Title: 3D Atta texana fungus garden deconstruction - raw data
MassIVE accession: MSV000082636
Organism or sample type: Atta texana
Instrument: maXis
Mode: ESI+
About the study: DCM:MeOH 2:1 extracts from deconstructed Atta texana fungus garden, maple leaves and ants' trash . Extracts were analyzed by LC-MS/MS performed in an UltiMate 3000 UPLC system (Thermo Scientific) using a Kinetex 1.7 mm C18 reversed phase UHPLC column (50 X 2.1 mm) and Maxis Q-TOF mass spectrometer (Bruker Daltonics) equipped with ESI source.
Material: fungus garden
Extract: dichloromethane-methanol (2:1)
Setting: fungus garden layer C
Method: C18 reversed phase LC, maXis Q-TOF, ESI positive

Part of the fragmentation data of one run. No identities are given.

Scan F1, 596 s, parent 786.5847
184.0707:5 279.0940:3 297.0982:4 311.1429:5 385.2836:4 423.3695:4 562.3275:4 672.4470:6 673.4559:6 674.4601:18 675.4621:7 681.5413:6 784.5721:11 786.5858:100

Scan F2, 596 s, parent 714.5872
151.0751:7 169.0513:18 195.0641:17 197.0811:16 221.0454:57 223.0610:20 239.0547:28 241.0697:100 242.0762:16 243.0770:7 295.1183:9 297.1315:10 313.1305:7 650.5684:7

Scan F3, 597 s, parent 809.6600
169.0501:8 244.1353:24 246.1495:35 247.1535:14 290.1369:58 308.1527:12 316.1222:13 318.1357:17 334.1303:22 336.1450:100 337.1487:30 354.1536:13 392.2106:13 410.2128:13

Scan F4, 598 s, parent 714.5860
169.0504:24 177.0542:13 179.0312:13 195.0651:28 197.0807:23 221.0442:97 222.0500:21 223.0574:22 239.0534:69 241.0707:100 297.1326:21 313.1292:11 405.3475:23 423.3595:12

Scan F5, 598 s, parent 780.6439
279.1337:22 297.1442:8 336.1450:11 363.2681:10 391.2587:100 392.2608:22 409.2698:41 410.2769:8 493.4044:10 521.3956:82 522.3933:19 651.5240:7 735.5923:22 736.5961:21

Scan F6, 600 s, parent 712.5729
125.0214:13 175.1505:26 191.1809:25 195.0691:33 221.0448:48 223.0607:12 239.0549:100 240.0613:14 241.0704:30 257.0690:14 295.1201:23 405.3491:53 406.3548:15 423.3611:18

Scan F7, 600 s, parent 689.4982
161.1339:6 173.0779:5 195.0737:4 215.1736:5 459.3183:5 467.2641:6 577.3641:24 578.3762:10 579.3873:10 591.3490:5 673.5468:23 674.5499:14 686.5494:5 689.4941:100

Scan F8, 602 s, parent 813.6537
238.0711:32 294.1331:18 312.1461:22 322.2003:25 350.1952:41 368.2041:36 424.2674:100 425.2746:40 442.2751:25 480.3263:78 481.3319:19 498.3407:30 554.4098:55 610.4604:26

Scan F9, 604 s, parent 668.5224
135.0809:10 149.1303:17 163.1128:37 313.1808:46 339.1610:20 357.1641:11 525.4310:10 539.3746:12 579.4642:16 605.4561:100 606.4564:61 622.0273:16 623.4681:66 624.4752:34

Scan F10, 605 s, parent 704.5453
190.1205:32 245.1143:23 276.1550:17 286.1448:73 287.1454:17 304.1539:46 305.1575:16 322.1623:100 350.1573:59 434.2922:62 435.2965:14 462.2847:32 546.4102:20 704.5383:38

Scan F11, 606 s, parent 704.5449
190.1203:39 245.1142:22 263.1287:12 276.1616:16 286.1452:88 304.1525:65 305.1586:14 322.1631:100 323.1662:18 350.1616:46 434.2890:57 435.2915:13 462.2851:32 704.5372:27

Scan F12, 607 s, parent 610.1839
167.0614:18 175.1462:28 239.0945:87 285.0085:42 299.0639:63 300.0690:28 303.0196:29 344.9763:20 355.0700:100 356.0713:25 357.0685:27 421.3408:20 589.4620:49 590.4657:20

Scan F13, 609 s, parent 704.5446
190.1227:28 245.1182:22 276.1580:17 286.1427:62 304.1543:48 305.1589:11 322.1658:100 323.1672:15 350.1579:55 351.1646:14 434.2878:37 462.2848:40 463.2899:16 704.5402:17

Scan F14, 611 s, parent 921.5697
593.2759:35 594.2795:27 621.2348:66 622.2344:42 639.2477:24 673.3077:37 679.3132:24 691.3120:100 692.3188:52 693.3084:25 903.5580:54 904.5590:21 919.5595:52 921.5654:45

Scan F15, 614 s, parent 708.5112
423.3611:7 439.2052:22 495.2661:86 496.2699:32 497.2769:5 551.3298:100 552.3316:34 553.3359:11 607.3898:68 608.3936:25 609.3970:9 663.4512:47 664.4550:23 665.4554:8

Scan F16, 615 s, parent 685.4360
118.1232:1 120.0791:1 135.1147:1 207.1270:1 266.1798:2 273.1454:1 295.2327:1 553.3506:1 664.4906:1 665.4769:1 666.5697:1 683.4552:1 683.5234:1 685.4378:100

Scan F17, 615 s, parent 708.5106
439.2031:18 440.2066:5 495.2653:100 496.2679:29 497.2724:6 551.3278:97 552.3311:35 553.3344:7 607.3905:78 608.3934:33 609.3975:7 663.4526:51 664.4568:22 665.4604:5

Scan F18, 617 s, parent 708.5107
439.2029:19 440.2061:5 495.2655:95 496.2687:29 497.2726:5 551.3281:100 552.3314:35 553.3355:6 607.3907:79 608.3942:32 609.3975:7 663.4536:47 664.4570:20 665.4606:5

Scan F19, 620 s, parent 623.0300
287.9464:13 290.9461:15 291.9382:13 309.9534:14 329.9629:17 393.9681:23 413.9723:26 415.9722:28 475.9937:26 477.9832:48 540.0057:97 541.0156:24 558.0126:40 623.0298:100

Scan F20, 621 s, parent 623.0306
291.9392:16 331.9564:48 351.9604:24 353.9553:16 393.9719:46 413.9836:24 415.9714:30 455.9903:44 475.9902:39 477.9894:52 540.0064:100 558.0173:52 559.0267:15 623.0317:99

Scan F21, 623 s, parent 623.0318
289.9416:24 290.9296:12 331.9518:14 349.9698:12 351.9628:13 393.9707:22 413.9805:22 415.9736:14 455.9854:27 475.9984:20 477.9901:58 540.0044:100 558.0160:29 623.0328:88

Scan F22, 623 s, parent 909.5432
555.2354:100 556.2318:26 591.2613:10 592.2684:22 593.2806:21 609.2607:11 631.2469:24 632.2614:21 677.3286:14 905.5739:44 905.6336:13 906.5826:79 907.5839:44 909.5482:14

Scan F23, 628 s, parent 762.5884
191.1762:8 217.1316:9 336.2132:22 382.2070:9 382.2330:10 448.3388:16 493.3648:9 494.3460:19 604.4487:8 606.4718:25 607.4781:13 650.4616:11 651.4638:9 762.5871:100

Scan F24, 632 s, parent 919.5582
477.2640:27 563.2598:39 578.3009:31 579.2942:22 604.2658:24 607.2477:31 609.2690:26 622.2806:38 639.2808:23 641.2910:26 901.5518:35 902.5507:28 917.5847:23 919.5604:100

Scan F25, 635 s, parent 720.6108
123.1127:6 134.1043:7 193.1233:9 211.1315:7 293.2087:11 335.3285:8 361.2626:8 411.3661:16 419.2246:7 433.3057:8 663.6027:6 717.6165:13 718.5577:21 720.6072:100

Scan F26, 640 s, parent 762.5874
288.1218:7 306.1401:11 362.1960:8 418.2563:6 426.2119:7 494.3424:11 538.3442:15 604.4562:11 605.4651:7 606.4684:7 607.4730:6 650.4650:43 651.4696:22 762.5916:100

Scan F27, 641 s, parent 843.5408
230.2012:4 313.1005:5 372.8141:4 443.3315:5 491.2131:5 503.2386:44 504.2467:16 521.2487:10 521.2857:5 522.2540:11 565.2468:100 566.2501:37 567.2549:11 843.5361:14

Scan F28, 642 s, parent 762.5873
225.0433:15 260.1293:8 334.1247:7 334.2001:9 362.1996:6 363.1986:6 408.1994:8 464.2561:6 494.3438:7 538.3469:13 539.3454:6 650.4594:37 651.4769:11 762.5876:100

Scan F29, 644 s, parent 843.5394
491.2080:7 503.2422:56 504.2469:27 505.2468:8 521.2546:12 522.2751:5 565.2421:100 566.2485:33 567.2538:13 840.6235:4 843.5306:8

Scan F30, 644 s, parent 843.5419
503.2430:56 504.2494:17 521.2604:18 565.2445:100 566.2483:48 567.2518:10 843.5507:10

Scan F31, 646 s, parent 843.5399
503.2441:47 504.2492:22 505.2590:4 521.2630:21 522.2606:4 522.2885:4 565.2454:100 566.2465:54 567.2400:9 843.5403:11

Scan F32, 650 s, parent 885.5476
532.2413:12 533.2471:15 547.2365:13 549.2050:25 550.2123:21 575.2551:15 592.2686:21 593.2712:27 594.2682:25 607.2491:25 608.2550:19 609.2310:91 610.2404:29 885.5451:100

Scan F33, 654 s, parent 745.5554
125.0903:6 171.0655:7 196.0727:6 232.1655:7 281.1958:6 349.1940:6 419.3333:6 463.3617:6 521.3105:8 522.3155:9 633.4324:40 634.4335:18 635.4540:10 745.5583:100

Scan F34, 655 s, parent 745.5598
135.1141:7 241.0698:10 258.0782:6 285.1376:5 306.2130:5 396.3859:7 461.3148:7 489.3926:5 521.3195:10 580.2952:7 633.4328:21 634.4471:15 743.5720:5 745.5631:100

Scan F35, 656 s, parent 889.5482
533.2137:21 534.2286:5 551.2275:5 561.2070:7 592.2795:5 593.2402:100 594.2440:42 595.2466:8 609.2607:5 610.2446:9 611.2486:59 612.2508:19 871.5646:4 887.5671:20

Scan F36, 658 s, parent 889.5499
506.2313:6 533.2350:15 535.2383:6 593.2367:100 594.2417:35 595.2338:6 608.2571:6 609.2244:10 610.2390:15 611.2479:41 612.2622:11 885.5425:6 886.5468:7 887.5678:17

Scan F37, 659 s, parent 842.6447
145.1035:5 215.0532:6 287.1147:5 291.1427:5 445.2370:7 477.3093:8 561.3489:5 616.3719:5 634.3112:5 684.5207:5 730.5239:19 840.6461:10 842.6460:100

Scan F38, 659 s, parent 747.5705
101.0067:4 203.1789:4 215.1842:4 349.2020:11 521.3193:5 523.3298:8 535.3759:3 589.4748:3 633.4318:6 635.4494:29 636.4489:6 680.6299:4 745.5655:16 747.5705:100

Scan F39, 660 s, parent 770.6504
151.0779:12 169.0525:27 195.0679:7 197.0805:14 222.0506:9 223.0618:20 241.0725:100 242.0731:29 243.0778:7 259.0840:16 260.0740:9 293.2044:8 347.1866:14 629.5352:7

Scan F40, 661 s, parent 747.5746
169.0494:8 181.0609:4 203.1854:4 214.0502:3 251.1203:3 350.2172:3 523.3425:4 524.3225:5 608.5345:3 633.4526:3 635.4443:13 636.4432:7 745.5635:15 747.5743:100

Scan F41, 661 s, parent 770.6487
169.0479:10 180.0757:5 195.0080:5 197.0763:8 200.1581:5 213.0756:13 221.0426:18 223.0601:16 239.0538:9 241.0692:100 242.0763:17 243.0792:5 259.0853:5 401.2943:5

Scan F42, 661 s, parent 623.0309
204.9761:16 243.9346:13 353.9495:17 393.9667:16 413.9771:23 415.9719:14 455.9827:31 475.9918:34 477.9868:41 540.0059:100 541.0247:14 558.0052:15 620.3950:14 623.0324:100

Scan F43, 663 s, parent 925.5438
167.0535:8 222.1612:9 539.2517:8 554.2211:12 571.2270:10 624.2517:8 629.2341:21 645.2284:25 646.2521:12 647.2459:44 648.2583:19 682.2695:8 683.2688:11 925.5527:100

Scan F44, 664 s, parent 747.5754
109.0993:5 173.1141:4 179.1784:5 459.2953:6 521.3093:8 522.3099:9 633.4277:17 634.4410:5 635.4431:12 636.4468:4 637.4584:5 744.5988:5 745.5515:46 747.5746:100

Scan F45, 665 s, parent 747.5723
141.0542:4 214.0770:4 299.2796:4 423.3295:4 505.3109:4 521.3070:7 523.3320:7 633.4318:8 634.4352:4 635.4485:35 636.4567:8 637.4380:4 745.5560:18 747.5745:100

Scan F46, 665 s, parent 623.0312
161.1288:10 291.9444:9 345.3147:9 352.9477:9 393.9720:14 395.9636:13 413.9763:12 415.9737:13 455.9863:37 475.9946:32 477.9912:27 540.0067:43 558.0153:31 623.0290:100

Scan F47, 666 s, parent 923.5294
551.2022:22 553.2173:5 569.2100:9 570.2260:5 595.2011:8 601.2427:10 602.2408:5 627.2179:16 628.2211:6 629.2232:5 645.2308:100 646.2360:34 647.2383:15 923.5259:36

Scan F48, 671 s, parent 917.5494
547.2379:13 606.2396:6 606.2703:8 607.2523:15 608.2643:12 611.1768:7 621.2338:37 622.2308:16 623.2684:8 639.2438:100 640.2458:57 641.2548:32 643.2144:16 917.5519:23

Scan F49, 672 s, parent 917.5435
263.1373:5 579.2527:4 589.1913:5 605.2378:6 621.2352:54 622.2383:17 623.2406:10 623.2832:8 638.2297:5 639.2410:100 640.2533:38 641.2432:14 900.5226:5 917.5392:10

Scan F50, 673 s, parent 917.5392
493.2649:4 519.2325:5 562.2043:4 580.2366:5 621.2374:28 622.2214:12 623.2420:7 638.2456:4 639.2435:100 640.2437:33 641.2458:14 901.5565:5 917.5326:10

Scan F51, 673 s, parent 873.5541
503.2424:7 521.2150:4 533.2540:5 535.2324:72 536.2345:18 537.2409:4 568.2512:4 593.2658:12 594.2441:31 595.2517:100 596.2578:37 597.2597:13 873.5557:46

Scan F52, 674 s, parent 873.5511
535.2338:58 536.2332:18 593.2734:4 594.2435:20 595.2544:100 596.2578:41 597.2603:7 873.5523:44

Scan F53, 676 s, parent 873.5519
535.2340:57 536.2372:21 537.2386:6 594.2471:22 595.2542:100 596.2589:34 597.2609:9 873.5527:54

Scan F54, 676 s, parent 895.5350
541.2212:100 542.2224:24 543.2363:5 617.2386:25 618.2437:12 891.5719:6 895.5342:14

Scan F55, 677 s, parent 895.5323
522.1617:4 541.2172:100 542.2162:28 543.2010:6 544.2437:4 617.2250:24 891.5891:10 895.5192:18

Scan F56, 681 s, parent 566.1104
166.0912:44 167.0597:56 177.1179:48 239.0929:46 267.2617:37 282.2832:63 301.1751:33 310.3098:85 311.3181:50 327.3335:90 503.4190:33 563.4067:41 564.5712:89 564.6099:100

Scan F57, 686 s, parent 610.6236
281.2938:19 282.2789:100 283.2850:24 284.2851:7 299.3030:45 300.3127:10 309.3264:24 310.3077:98 311.3116:16 327.3353:40 328.3424:6 565.5686:17 566.5687:7

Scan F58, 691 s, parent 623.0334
157.1030:11 189.1682:9 199.1094:9 274.0315:10 329.9503:11 415.9682:12 423.3607:17 477.9845:14 540.0051:76 542.0099:10 558.0054:11 620.3420:11 621.4178:14 623.0297:100

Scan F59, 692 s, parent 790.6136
135.0923:5 146.0228:5 182.1178:7 384.2497:6 420.2638:18 421.2688:9 722.6234:100 723.6259:62 724.6277:13 725.6152:5 725.6531:8 774.5745:7

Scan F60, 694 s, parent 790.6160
301.2075:5 420.2713:18 722.6235:100 723.6364:42 724.6288:10
